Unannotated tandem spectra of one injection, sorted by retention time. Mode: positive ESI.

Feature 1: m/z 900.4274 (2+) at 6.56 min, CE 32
{136.076, 44}, {164.118, 36}, {209.140, 99}, {237.132, 81}, {253.093, 46}, {340.140, 35}, {384.165, 45}, {402.177, 158}, {462.246, 41}, {590.340, 76}, {616.274, 38}, {768.382, 50}, {768.872, 41}, {842.424, 88}, {843.431, 35}, {891.439, 63}, {891.916, 62}, {900.423, 1000}, {1184.586, 42}, {1299.622, 71}, {1300.624, 37}, {1398.670, 38}

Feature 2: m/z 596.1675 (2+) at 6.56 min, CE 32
{84.044, 1000}, {84.081, 90}, {85.048, 72}, {86.096, 660}, {101.071, 379}, {110.072, 481}, {121.028, 163}, {126.055, 319}, {129.102, 157}, {138.054, 257}, {144.066, 228}, {167.034, 115}, {168.066, 80}, {186.076, 238}, {197.043, 113}, {201.124, 387}, {204.086, 188}, {229.119, 84}, {274.092, 245}, {343.163, 86}, {596.164, 379}, {692.367, 86}

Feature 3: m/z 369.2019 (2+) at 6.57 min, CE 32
{81.069, 43}, {84.044, 131}, {84.081, 58}, {86.097, 197}, {110.071, 81}, {112.112, 287}, {114.054, 91}, {116.071, 118}, {128.259, 45}, {147.117, 106}, {149.133, 45}, {161.133, 82}, {167.118, 53}, {175.147, 40}, {177.589, 40}, {209.129, 178}, {227.140, 1000}, {255.134, 288}, {302.799, 61}, {309.153, 85}

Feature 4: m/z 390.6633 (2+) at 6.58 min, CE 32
{63.890, 171}, {69.459, 169}, {72.080, 133}, {84.045, 487}, {86.096, 459}, {110.072, 241}, {116.071, 513}, {120.081, 167}, {129.065, 175}, {149.024, 1000}, {158.867, 151}, {167.034, 173}, {231.113, 257}, {256.931, 183}, {278.043, 353}, {302.790, 148}, {390.669, 150}, {409.139, 421}

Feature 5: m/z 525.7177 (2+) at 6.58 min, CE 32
{84.045, 491}, {87.055, 154}, {90.055, 238}, {102.055, 140}, {110.071, 1000}, {167.081, 128}, {187.071, 207}, {195.082, 353}, {204.098, 206}, {213.087, 224}, {241.082, 306}, {304.135, 124}, {324.142, 215}, {361.157, 242}, {361.649, 542}, {362.150, 159}, {397.167, 429}, {397.669, 126}, {405.680, 457}, {406.184, 161}, {847.341, 196}, {962.368, 317}

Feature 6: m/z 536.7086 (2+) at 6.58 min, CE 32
{84.044, 259}, {102.055, 54}, {110.071, 438}, {120.081, 151}, {136.075, 69}, {195.080, 75}, {201.123, 61}, {226.079, 53}, {256.145, 70}, {412.144, 159}, {416.671, 209}, {417.170, 72}, {492.188, 86}, {492.678, 125}, {501.190, 75}, {528.195, 58}, {536.709, 1000}, {549.203, 144}, {633.283, 54}, {675.321, 57}, {735.280, 69}, {832.331, 65}

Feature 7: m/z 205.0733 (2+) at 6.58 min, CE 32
{83.930, 47}, {84.044, 317}, {84.960, 61}, {86.096, 54}, {127.957, 137}, {129.000, 59}, {144.994, 53}, {145.967, 197}, {149.024, 122}, {154.976, 53}, {159.946, 122}, {163.977, 74}, {168.567, 44}, {172.986, 250}, {177.956, 241}, {187.001, 137}, {188.071, 75}, {190.996, 1000}, {191.036, 49}, {191.972, 285}, {271.099, 55}, {299.094, 50}

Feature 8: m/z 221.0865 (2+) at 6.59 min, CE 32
{84.045, 773}, {86.097, 166}, {102.055, 86}, {161.013, 48}, {168.565, 89}, {177.571, 88}, {182.563, 52}, {191.077, 135}, {191.571, 68}, {200.082, 83}, {205.073, 1000}, {205.573, 199}, {206.068, 46}, {214.079, 396}, {214.578, 65}, {271.096, 91}, {281.080, 108}, {296.057, 59}, {298.109, 128}, {299.089, 210}, {316.116, 127}, {326.104, 71}

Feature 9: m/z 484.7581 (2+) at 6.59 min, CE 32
{70.065, 135}, {84.045, 247}, {84.081, 260}, {87.055, 78}, {88.039, 203}, {101.071, 75}, {110.071, 459}, {120.081, 304}, {129.102, 288}, {136.077, 138}, {209.092, 88}, {239.150, 69}, {423.726, 174}, {424.236, 71}, {442.273, 79}, {467.239, 186}, {475.753, 1000}, {476.255, 440}, {481.073, 76}, {484.755, 214}, {527.281, 98}, {708.359, 106}

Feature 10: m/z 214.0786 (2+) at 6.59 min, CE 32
{55.935, 67}, {84.045, 352}, {85.029, 70}, {86.032, 55}, {86.096, 69}, {168.565, 61}, {168.925, 183}, {183.912, 1000}, {185.927, 141}, {186.936, 87}, {199.943, 101}, {201.923, 320}, {203.939, 211}, {205.074, 336}, {215.801, 55}, {217.955, 80}, {219.932, 96}, {271.094, 51}, {281.081, 58}, {298.108, 62}, {299.095, 60}, {316.118, 80}

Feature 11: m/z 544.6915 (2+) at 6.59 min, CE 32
{84.045, 91}, {86.096, 63}, {110.071, 95}, {130.066, 83}, {300.105, 82}, {309.108, 55}, {336.115, 67}, {387.628, 80}, {389.136, 90}, {424.650, 132}, {429.147, 152}, {429.646, 63}, {443.148, 166}, {443.645, 72}, {452.149, 57}, {464.663, 84}, {500.166, 55}, {500.661, 263}, {501.161, 125}, {509.172, 280}, {509.674, 154}, {544.691, 1000}

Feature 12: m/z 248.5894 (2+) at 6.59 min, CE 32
{55.934, 183}, {57.006, 225}, {72.918, 174}, {72.937, 254}, {84.960, 608}, {86.097, 229}, {105.951, 200}, {120.083, 274}, {159.066, 279}, {174.899, 470}, {185.911, 296}, {186.090, 210}, {186.969, 232}, {204.983, 245}, {208.884, 257}, {220.906, 417}, {234.953, 1000}, {248.589, 368}

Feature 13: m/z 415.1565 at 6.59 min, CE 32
{62.077, 19}, {70.049, 16}, {90.033, 20}, {110.071, 23}, {173.031, 36}, {176.066, 345}, {186.050, 42}, {229.060, 23}, {234.084, 67}, {274.077, 63}, {284.061, 69}, {302.077, 24}, {368.865, 19}, {415.157, 1000}

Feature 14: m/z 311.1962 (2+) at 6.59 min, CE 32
{52.929, 99}, {70.065, 116}, {72.081, 113}, {83.100, 95}, {84.045, 396}, {84.069, 97}, {120.081, 202}, {204.561, 130}, {208.884, 96}, {256.187, 191}, {260.076, 1000}, {261.041, 273}, {264.875, 115}, {265.191, 192}, {274.076, 116}, {279.187, 111}, {284.882, 170}, {288.195, 287}, {288.696, 189}, {293.035, 149}, {294.445, 87}, {296.915, 382}

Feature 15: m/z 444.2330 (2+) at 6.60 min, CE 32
{72.081, 222}, {84.044, 445}, {84.081, 315}, {86.097, 940}, {110.072, 1000}, {112.087, 168}, {114.502, 178}, {200.108, 156}, {201.126, 178}, {328.200, 365}, {643.280, 481}, {718.407, 177}

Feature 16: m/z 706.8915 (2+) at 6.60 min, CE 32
{101.071, 242}, {102.056, 107}, {110.072, 1000}, {120.081, 190}, {126.055, 92}, {129.102, 707}, {130.050, 229}, {136.076, 499}, {147.077, 158}, {185.092, 107}, {185.165, 115}, {201.125, 211}, {223.108, 569}, {251.105, 194}, {662.339, 116}, {668.310, 112}, {678.366, 140}, {678.707, 169}, {697.334, 95}, {702.570, 126}, {702.851, 135}, {706.888, 745}

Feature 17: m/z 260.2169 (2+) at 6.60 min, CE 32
{58.065, 260}, {83.086, 123}, {84.081, 265}, {112.112, 455}, {167.917, 131}, {168.925, 182}, {183.914, 306}, {185.927, 243}, {201.660, 1000}, {202.160, 161}, {203.940, 298}, {210.173, 454}, {213.921, 168}, {213.959, 272}, {219.870, 121}, {227.935, 285}, {231.970, 254}, {242.152, 126}, {251.705, 526}, {252.205, 137}, {291.204, 142}, {391.295, 123}

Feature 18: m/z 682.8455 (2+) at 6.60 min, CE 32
{101.071, 411}, {110.072, 1000}, {121.028, 256}, {126.055, 311}, {129.102, 909}, {132.102, 242}, {136.075, 203}, {138.054, 217}, {144.065, 177}, {167.033, 175}, {186.077, 228}, {197.044, 151}, {201.124, 332}, {204.086, 175}, {204.134, 172}, {240.138, 171}, {274.092, 482}, {292.102, 140}, {678.585, 236}, {678.838, 233}, {682.839, 955}, {807.403, 224}

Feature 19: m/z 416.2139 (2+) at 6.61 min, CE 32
{72.081, 445}, {110.071, 45}, {141.102, 101}, {170.081, 41}, {187.108, 1000}, {188.109, 50}, {215.102, 238}, {239.150, 54}, {274.188, 126}, {287.134, 61}, {309.166, 46}, {403.230, 399}, {404.231, 41}, {518.260, 171}, {617.328, 283}, {618.327, 61}

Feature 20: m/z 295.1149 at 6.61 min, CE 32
{150.078, 1000}, {295.113, 68}

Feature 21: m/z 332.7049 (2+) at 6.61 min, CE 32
{70.066, 181}, {93.070, 137}, {95.086, 137}, {107.086, 135}, {110.072, 187}, {112.088, 133}, {147.118, 148}, {156.077, 183}, {156.594, 169}, {157.109, 144}, {171.102, 143}, {175.119, 517}, {275.203, 136}, {294.169, 252}, {305.691, 223}, {312.178, 962}, {313.180, 185}, {314.695, 1000}, {315.195, 350}, {323.700, 664}, {324.201, 272}, {338.194, 142}

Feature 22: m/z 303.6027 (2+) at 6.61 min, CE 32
{84.044, 95}, {85.028, 52}, {99.080, 59}, {121.039, 48}, {130.050, 41}, {196.574, 395}, {196.612, 51}, {197.075, 80}, {205.577, 39}, {210.572, 362}, {211.073, 66}, {219.578, 53}, {248.087, 192}, {252.090, 318}, {252.591, 108}, {266.086, 291}, {266.589, 62}, {270.920, 40}, {275.091, 141}, {275.594, 42}, {286.130, 41}, {303.603, 1000}

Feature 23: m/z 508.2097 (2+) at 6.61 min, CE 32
{74.060, 77}, {86.097, 230}, {88.040, 97}, {102.055, 56}, {110.072, 323}, {120.066, 256}, {130.066, 183}, {141.102, 91}, {156.102, 127}, {159.092, 85}, {183.113, 49}, {201.124, 1000}, {202.126, 66}, {229.118, 111}, {253.093, 169}, {349.127, 54}, {368.121, 44}, {434.684, 51}, {482.164, 117}, {668.242, 53}, {710.285, 53}, {787.299, 128}

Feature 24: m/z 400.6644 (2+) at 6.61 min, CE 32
{69.070, 87}, {86.097, 1000}, {110.071, 360}, {253.093, 123}, {368.121, 101}, {400.661, 52}, {483.145, 102}, {687.243, 120}

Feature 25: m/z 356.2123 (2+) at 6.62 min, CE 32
{56.050, 294}, {74.060, 1000}, {84.045, 654}, {84.081, 173}, {86.097, 179}, {87.958, 172}, {102.056, 146}, {102.653, 130}, {120.081, 370}, {167.965, 140}, {180.668, 132}, {185.091, 228}, {185.785, 134}, {203.101, 408}, {231.096, 164}, {241.492, 139}, {280.985, 153}, {347.205, 261}, {436.306, 268}, {481.331, 931}, {592.341, 158}, {610.363, 601}

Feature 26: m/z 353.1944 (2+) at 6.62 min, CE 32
{84.045, 392}, {86.096, 368}, {110.071, 1000}, {130.050, 312}, {147.076, 191}, {181.107, 232}, {209.104, 507}, {240.094, 211}, {243.135, 198}, {297.183, 323}, {355.172, 251}, {442.267, 270}, {616.337, 240}

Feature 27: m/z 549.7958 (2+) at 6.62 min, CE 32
{84.044, 264}, {84.081, 376}, {86.096, 406}, {88.039, 146}, {101.071, 141}, {110.071, 532}, {129.102, 385}, {130.050, 127}, {136.075, 200}, {147.077, 208}, {187.144, 111}, {201.123, 102}, {209.092, 127}, {310.140, 93}, {444.283, 112}, {488.750, 99}, {529.301, 153}, {532.273, 213}, {532.775, 102}, {540.791, 1000}, {541.289, 652}, {549.793, 592}

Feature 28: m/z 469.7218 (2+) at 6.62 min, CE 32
{68.743, 85}, {84.044, 605}, {86.097, 195}, {102.056, 343}, {106.050, 135}, {110.071, 1000}, {129.104, 120}, {167.518, 95}, {185.095, 88}, {205.762, 86}, {227.141, 248}, {297.185, 369}, {315.197, 625}, {333.203, 185}, {378.143, 174}, {424.261, 128}, {442.266, 125}, {442.712, 242}, {451.722, 148}, {455.896, 135}, {552.211, 104}, {570.213, 520}

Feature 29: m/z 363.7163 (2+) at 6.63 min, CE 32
{70.065, 304}, {84.043, 102}, {84.081, 243}, {86.096, 257}, {87.055, 308}, {88.040, 130}, {115.049, 117}, {116.071, 1000}, {132.077, 362}, {221.127, 94}, {226.083, 179}, {234.149, 197}, {239.149, 235}, {243.109, 159}, {263.102, 168}, {297.691, 110}, {317.172, 120}, {325.681, 116}, {346.199, 269}, {346.693, 312}, {385.252, 480}, {484.324, 547}

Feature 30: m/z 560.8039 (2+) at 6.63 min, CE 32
{84.045, 148}, {84.081, 161}, {86.096, 850}, {102.055, 107}, {129.102, 431}, {136.076, 349}, {147.077, 134}, {185.165, 224}, {197.128, 216}, {215.139, 1000}, {225.124, 155}, {226.120, 205}, {243.136, 754}, {338.208, 237}, {356.218, 268}, {389.211, 136}, {503.255, 200}, {649.287, 130}, {666.321, 501}, {667.322, 131}, {765.390, 245}, {878.471, 117}

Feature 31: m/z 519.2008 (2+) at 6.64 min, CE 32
{72.081, 292}, {84.045, 458}, {84.081, 1000}, {86.096, 766}, {98.096, 184}, {102.055, 698}, {110.071, 915}, {112.112, 506}, {120.081, 203}, {129.103, 698}, {129.137, 368}, {147.113, 223}, {159.092, 517}, {185.166, 217}, {201.124, 753}, {227.139, 183}, {354.172, 190}, {391.298, 226}, {471.171, 276}, {501.423, 200}, {732.267, 226}, {809.285, 184}

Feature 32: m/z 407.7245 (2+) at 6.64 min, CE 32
{65.235, 104}, {70.065, 1000}, {84.045, 168}, {86.097, 224}, {88.039, 489}, {106.155, 98}, {110.071, 137}, {112.087, 165}, {133.061, 678}, {157.111, 99}, {203.103, 865}, {218.219, 97}, {227.066, 203}, {239.150, 238}, {244.094, 561}, {256.177, 114}, {271.799, 93}, {275.789, 95}, {472.287, 240}, {499.263, 201}, {571.351, 426}, {584.353, 132}

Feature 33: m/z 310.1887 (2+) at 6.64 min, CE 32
{69.070, 109}, {102.847, 41}, {109.769, 45}, {110.072, 155}, {117.071, 47}, {255.175, 218}, {255.678, 135}, {263.899, 53}, {264.183, 199}, {278.183, 218}, {278.680, 111}, {287.186, 712}, {287.688, 181}, {296.910, 59}, {300.680, 69}, {301.181, 85}, {310.190, 1000}

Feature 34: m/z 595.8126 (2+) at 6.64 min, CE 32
{84.045, 828}, {86.097, 418}, {101.071, 555}, {102.055, 301}, {110.072, 351}, {136.076, 879}, {165.055, 430}, {182.081, 1000}, {200.104, 216}, {239.151, 828}, {247.109, 297}, {256.176, 564}, {293.113, 804}, {369.262, 398}, {440.756, 223}, {505.274, 457}, {505.775, 224}, {681.408, 548}, {724.451, 241}, {752.437, 408}, {880.500, 566}, {1169.355, 317}

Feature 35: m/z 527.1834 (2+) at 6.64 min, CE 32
{84.045, 184}, {84.081, 699}, {86.097, 259}, {102.055, 149}, {110.072, 1000}, {120.082, 117}, {129.103, 362}, {156.078, 92}, {159.092, 255}, {201.126, 170}, {347.659, 124}, {418.177, 140}, {424.152, 86}, {454.175, 239}, {462.691, 168}, {476.666, 90}, {496.204, 119}, {504.721, 287}, {505.231, 97}, {517.731, 404}, {518.210, 436}, {520.624, 101}

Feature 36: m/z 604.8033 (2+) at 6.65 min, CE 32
{84.045, 337}, {84.081, 315}, {86.097, 1000}, {101.072, 216}, {110.072, 684}, {128.107, 145}, {129.102, 419}, {173.128, 314}, {183.113, 235}, {185.092, 130}, {187.144, 256}, {201.124, 349}, {296.198, 181}, {460.278, 284}, {587.302, 375}, {701.329, 873}, {701.663, 928}, {701.996, 597}, {702.331, 204}, {739.027, 156}, {739.362, 200}, {739.693, 140}

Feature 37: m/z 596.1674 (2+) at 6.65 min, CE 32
{84.044, 310}, {86.097, 144}, {101.071, 203}, {102.055, 120}, {110.071, 126}, {136.076, 336}, {165.055, 157}, {182.081, 378}, {239.150, 310}, {247.108, 128}, {256.177, 211}, {293.113, 334}, {369.262, 183}, {376.726, 101}, {505.274, 154}, {596.165, 1000}, {681.407, 233}, {724.447, 98}, {752.438, 188}, {880.506, 237}, {1169.363, 199}, {1170.325, 117}

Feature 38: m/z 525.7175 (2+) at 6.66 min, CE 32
{84.045, 257}, {84.081, 374}, {86.097, 487}, {90.030, 88}, {102.056, 97}, {105.673, 100}, {106.051, 237}, {110.071, 1000}, {120.081, 914}, {129.103, 404}, {136.076, 198}, {156.078, 122}, {166.062, 98}, {185.092, 91}, {235.118, 145}, {279.161, 76}, {319.148, 100}, {477.723, 172}, {490.269, 112}, {517.248, 142}, {661.358, 122}, {817.396, 160}

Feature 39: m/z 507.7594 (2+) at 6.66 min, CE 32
{72.081, 251}, {84.044, 386}, {84.081, 260}, {86.097, 460}, {102.055, 978}, {110.071, 438}, {129.102, 849}, {140.071, 266}, {147.113, 407}, {195.077, 221}, {201.124, 725}, {213.087, 233}, {226.119, 248}, {241.082, 442}, {259.092, 382}, {261.156, 393}, {332.193, 1000}, {342.129, 233}, {431.263, 653}, {471.171, 545}, {544.349, 316}, {584.258, 202}

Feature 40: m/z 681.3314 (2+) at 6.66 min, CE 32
{101.071, 576}, {102.055, 273}, {110.072, 1000}, {129.103, 774}, {136.076, 522}, {141.065, 406}, {159.076, 540}, {187.071, 501}, {216.099, 475}, {219.134, 604}, {226.117, 241}, {244.130, 269}, {355.161, 310}, {563.263, 272}, {572.265, 497}, {572.760, 249}, {614.812, 328}, {628.807, 589}, {629.311, 260}, {672.323, 271}, {928.429, 249}, {1143.532, 597}

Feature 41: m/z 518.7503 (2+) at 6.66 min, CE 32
{72.081, 33}, {84.044, 66}, {84.081, 178}, {86.096, 48}, {98.097, 31}, {102.055, 120}, {110.071, 103}, {112.112, 39}, {120.081, 71}, {129.103, 137}, {129.139, 30}, {130.086, 62}, {140.071, 39}, {147.113, 50}, {241.083, 43}, {337.155, 31}, {342.133, 31}, {354.175, 35}, {471.174, 57}, {493.153, 34}, {511.938, 31}, {518.751, 1000}

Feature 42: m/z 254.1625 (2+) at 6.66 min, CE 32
{69.070, 103}, {81.070, 1000}, {81.181, 127}, {99.081, 780}, {100.075, 119}, {114.103, 928}, {134.949, 126}, {188.138, 120}, {236.152, 410}, {240.938, 245}, {288.198, 344}, {302.749, 144}, {302.817, 188}, {347.245, 323}

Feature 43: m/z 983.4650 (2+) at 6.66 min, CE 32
{157.098, 24}, {185.091, 21}, {224.104, 24}, {235.119, 38}, {301.140, 20}, {305.136, 17}, {311.136, 20}, {319.141, 50}, {329.144, 26}, {544.238, 22}, {632.318, 18}, {817.393, 36}, {870.441, 20}, {871.420, 28}, {892.920, 27}, {954.441, 18}, {974.456, 25}, {974.951, 30}, {983.457, 1000}, {1051.509, 76}, {1052.514, 21}, {1198.579, 18}

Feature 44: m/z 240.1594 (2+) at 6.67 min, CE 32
{80.429, 201}, {84.044, 270}, {84.080, 390}, {181.918, 683}, {200.152, 252}, {216.003, 247}, {222.150, 1000}, {222.650, 419}, {225.951, 207}, {226.045, 829}, {227.021, 393}, {229.000, 397}, {242.041, 474}, {302.793, 265}, {341.867, 203}, {389.782, 227}

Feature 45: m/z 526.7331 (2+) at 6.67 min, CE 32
{84.045, 225}, {84.081, 560}, {86.096, 184}, {106.050, 170}, {110.072, 1000}, {120.081, 483}, {129.102, 383}, {136.075, 79}, {156.076, 75}, {166.059, 101}, {201.124, 86}, {207.124, 82}, {235.118, 164}, {347.661, 74}, {418.178, 78}, {462.684, 144}, {478.228, 74}, {504.720, 185}, {505.230, 98}, {517.742, 246}, {518.226, 234}, {662.337, 182}

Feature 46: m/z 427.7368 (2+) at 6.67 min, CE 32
{70.065, 225}, {72.469, 172}, {84.044, 260}, {84.081, 697}, {110.072, 575}, {150.077, 535}, {283.517, 169}, {401.208, 436}, {409.720, 272}, {410.221, 705}, {418.728, 1000}, {419.235, 417}

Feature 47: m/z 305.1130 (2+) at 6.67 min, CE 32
{60.045, 270}, {81.070, 79}, {84.045, 252}, {84.080, 72}, {99.080, 96}, {110.071, 83}, {130.051, 206}, {159.084, 76}, {202.874, 199}, {218.866, 398}, {218.909, 73}, {220.884, 284}, {234.899, 86}, {259.143, 131}, {261.598, 461}, {262.098, 121}, {274.112, 73}, {290.112, 94}, {296.109, 207}, {305.111, 1000}, {322.950, 86}, {492.174, 234}

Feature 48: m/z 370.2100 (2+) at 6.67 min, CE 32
{56.748, 172}, {65.179, 151}, {81.585, 181}, {84.044, 1000}, {106.820, 163}, {110.073, 268}, {125.744, 163}, {175.244, 180}, {343.196, 234}, {484.414, 194}, {711.058, 210}

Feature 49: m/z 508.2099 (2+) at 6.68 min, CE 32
{72.081, 318}, {84.044, 509}, {84.081, 329}, {86.097, 542}, {102.055, 852}, {110.071, 662}, {129.102, 781}, {136.075, 256}, {140.070, 292}, {147.113, 382}, {185.093, 263}, {195.077, 234}, {201.124, 585}, {213.089, 265}, {241.083, 309}, {259.091, 343}, {261.156, 394}, {332.193, 1000}, {431.261, 596}, {471.171, 532}, {544.361, 258}, {584.257, 212}

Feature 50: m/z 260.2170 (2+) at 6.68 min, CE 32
{60.081, 94}, {85.029, 1000}, {99.080, 53}, {201.112, 278}

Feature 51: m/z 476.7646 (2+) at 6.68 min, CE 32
{86.096, 1000}, {101.071, 80}, {110.072, 210}, {143.119, 83}, {156.077, 482}, {171.112, 203}, {228.136, 52}, {269.161, 111}, {382.245, 57}, {476.764, 213}, {510.301, 42}, {782.415, 76}, {839.434, 160}, {840.435, 54}

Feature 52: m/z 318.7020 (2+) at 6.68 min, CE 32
{67.054, 98}, {84.081, 386}, {85.029, 184}, {95.086, 121}, {110.072, 994}, {129.102, 189}, {147.115, 169}, {156.077, 347}, {202.874, 257}, {218.868, 234}, {220.884, 216}, {266.161, 237}, {275.202, 145}, {284.171, 470}, {291.682, 284}, {292.178, 146}, {300.691, 1000}, {301.192, 319}, {304.943, 146}, {309.694, 619}, {310.197, 191}, {322.956, 170}

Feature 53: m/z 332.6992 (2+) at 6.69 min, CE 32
{55.055, 62}, {72.081, 1000}, {85.028, 71}, {110.072, 414}, {153.092, 82}, {213.098, 192}, {218.866, 67}, {237.128, 61}, {300.691, 139}, {305.691, 68}, {309.698, 443}, {310.199, 161}, {312.167, 157}, {314.688, 136}, {315.195, 123}, {323.695, 129}, {332.698, 90}, {426.276, 157}, {444.283, 166}, {529.306, 106}, {547.319, 233}, {548.301, 101}

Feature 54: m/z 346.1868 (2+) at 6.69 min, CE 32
{49.999, 189}, {75.055, 264}, {84.044, 277}, {110.072, 652}, {136.077, 196}, {156.076, 1000}, {185.097, 308}, {221.104, 278}, {249.096, 448}, {267.110, 433}, {297.182, 298}, {302.798, 260}, {306.112, 215}, {310.659, 228}, {315.197, 588}, {319.661, 291}, {324.134, 247}, {328.668, 308}, {333.205, 243}, {341.161, 369}

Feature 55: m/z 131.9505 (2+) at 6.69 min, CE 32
{55.935, 58}, {55.946, 106}, {56.943, 578}, {72.937, 503}, {74.953, 280}, {86.097, 1000}, {86.953, 126}, {88.932, 180}, {88.968, 167}, {89.940, 66}, {90.948, 644}, {99.935, 299}, {100.932, 73}, {102.947, 174}, {104.964, 886}, {106.943, 97}, {108.959, 57}, {117.946, 436}, {118.943, 443}, {122.974, 170}, {135.957, 111}, {136.953, 209}

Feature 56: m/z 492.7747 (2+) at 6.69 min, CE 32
{70.065, 103}, {84.045, 159}, {84.081, 869}, {86.097, 79}, {101.071, 77}, {110.072, 398}, {119.085, 63}, {129.102, 205}, {130.050, 62}, {136.078, 159}, {147.078, 163}, {195.089, 73}, {201.126, 106}, {443.277, 83}, {444.282, 90}, {466.246, 96}, {474.751, 334}, {475.257, 359}, {483.260, 485}, {483.766, 1000}, {484.272, 408}, {632.318, 87}

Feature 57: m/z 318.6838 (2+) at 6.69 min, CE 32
{60.858, 134}, {77.943, 124}, {84.081, 384}, {85.029, 480}, {110.072, 1000}, {112.486, 120}, {116.533, 116}, {129.103, 149}, {147.113, 199}, {156.077, 403}, {202.873, 404}, {218.869, 410}, {220.886, 296}, {256.114, 139}, {266.163, 312}, {275.135, 149}, {284.172, 439}, {300.692, 976}, {301.195, 346}, {309.698, 500}, {310.193, 243}, {322.948, 276}

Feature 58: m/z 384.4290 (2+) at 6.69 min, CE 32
{84.045, 316}, {110.071, 692}, {123.197, 243}, {203.880, 389}, {208.885, 294}, {218.867, 338}, {220.883, 271}, {252.074, 438}, {294.956, 377}, {302.814, 450}, {304.941, 274}, {315.197, 315}, {368.417, 1000}, {368.921, 627}, {374.718, 476}

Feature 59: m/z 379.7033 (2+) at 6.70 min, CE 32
{60.045, 232}, {77.014, 187}, {81.951, 168}, {84.045, 257}, {110.072, 1000}, {129.952, 191}, {143.493, 228}, {224.042, 207}, {347.169, 370}, {431.309, 235}

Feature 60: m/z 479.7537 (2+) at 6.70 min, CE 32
{70.065, 322}, {72.081, 273}, {84.081, 707}, {86.096, 345}, {110.072, 563}, {116.071, 233}, {120.081, 203}, {136.077, 472}, {186.125, 156}, {234.151, 151}, {237.161, 204}, {251.151, 179}, {279.135, 152}, {319.237, 213}, {350.237, 245}, {363.230, 235}, {416.284, 163}, {434.287, 1000}, {435.314, 400}, {461.305, 191}, {462.282, 150}, {479.753, 398}

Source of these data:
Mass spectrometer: Thermo Q Exactive HF-X Orbitrap
Run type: pooled QC
This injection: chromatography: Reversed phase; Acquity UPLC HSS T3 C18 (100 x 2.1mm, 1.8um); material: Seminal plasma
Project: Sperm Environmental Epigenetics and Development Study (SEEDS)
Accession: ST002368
